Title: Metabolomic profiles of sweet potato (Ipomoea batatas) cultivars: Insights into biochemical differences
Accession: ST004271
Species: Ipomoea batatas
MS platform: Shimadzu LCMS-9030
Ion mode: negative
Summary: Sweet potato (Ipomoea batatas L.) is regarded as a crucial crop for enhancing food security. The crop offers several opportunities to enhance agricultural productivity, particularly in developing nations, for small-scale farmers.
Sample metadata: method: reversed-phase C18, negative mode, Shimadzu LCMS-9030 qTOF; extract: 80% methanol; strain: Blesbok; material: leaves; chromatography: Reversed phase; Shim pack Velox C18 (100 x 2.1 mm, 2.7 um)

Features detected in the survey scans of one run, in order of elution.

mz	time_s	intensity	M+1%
543.1678	447	2.1e3	-
555.7264	447	1.8e3	-
481.2095	447	1.0e3	-
555.5329	447	3.3e3	74
446.6268	447	1.8e3	-
556.0446	447	1.7e3	-
556.0237	447	1.5e3	-
482.7777	447	1.1e3	-
558.4253	447	1.1e3	-
447.1459	447	9.7e2	-
558.0309	447	8.7e2	-
445.7092	447	2.6e3	-
557.0354	447	2.4e3	-
555.6600	447	2.2e3	-
445.5094	447	2.2e3	-
557.4474	447	1.7e3	-
557.1381	447	1.5e3	-
446.8678	447	1.3e3	-
447.1735	447	1.2e3	-
445.5467	448	2.2e3	-
556.8879	448	1.9e3	72
446.5718	448	1.8e3	-
481.6310	448	1.0e3	-
606.0789	448	8.1e2	-
556.4460	448	2.2e3	65
555.6958	448	2.0e3	-
446.7214	448	2.0e3	-
577.2071	448	1.7e3	-
476.3854	448	1.4e3	-
556.2470	448	1.3e3	-
544.1642	448	1.2e3	-
555.7605	448	1.2e3	-
557.4820	448	1.1e3	-
446.9715	448	1.1e3	-
556.0546	448	2.0e3	-
556.8080	448	1.9e3	-
655.2108	448	1.5e3	42
557.0753	448	1.5e3	54
446.4465	448	1.4e3	64
447.3496	448	1.2e3	-
557.9989	448	1.2e3	-
548.1673	448	1.2e3	-
557.0696	448	1.6e3	49
586.1630	448	1.2e3	-
482.6754	448	1.2e3	-
447.5814	448	1.0e3	-
709.2192	448	8.6e2	-
557.3930	449	1.7e3	-
556.7213	449	1.5e3	95
555.7490	449	1.2e3	104
481.9778	449	1.1e3	-
595.4013	449	1.1e3	-
561.1580	449	1.0e3	-
557.7783	449	9.1e2	-
448.0134	449	8.6e2	50
481.5051	449	1.6e3	-
557.1916	449	1.6e3	-
555.5656	449	1.4e3	-
482.1386	449	1.3e3	-
556.9701	449	3.0e3	29
555.6837	449	2.1e3	-
555.9917	449	2.0e3	-
446.0514	449	2.0e3	-
556.5824	449	1.7e3	-
555.9556	449	1.4e3	-
695.2097	449	1.2e3	60
556.6391	449	1.1e3	-
481.6206	449	8.5e2	-
445.6827	449	2.3e3	-
559.2912	449	2.0e3	32
545.2910	449	1.9e3	-
555.9400	449	1.8e3	-
556.6091	449	1.4e3	100
557.7423	449	1.0e3	-
879.4105	449	9.2e2	-
557.8611	449	8.7e2	-
447.5430	449	8.3e2	-
445.8133	449	2.5e3	-
446.8951	449	1.1e3	-
481.8061	449	1.0e3	-
557.9395	449	1.0e3	-
447.5245	449	8.2e2	-
556.1382	450	2.0e3	-
555.8387	450	2.0e3	-
657.2121	450	8.4e2	-
556.1966	450	2.3e3	-
555.6306	450	1.7e3	-
445.9322	450	1.2e3	-
481.4395	450	9.0e2	-
278.1589	450	2.0e3	-
556.7485	450	1.2e3	-
557.8391	450	1.1e3	-
557.8872	450	1.0e3	79
555.5922	450	1.6e3	-
278.1443	450	9.4e2	-
709.2192	450	8.6e2	-
556.4079	451	3.4e3	-
556.2323	451	1.7e3	-
446.1147	451	1.0e3	-
556.3917	451	2.0e3	-
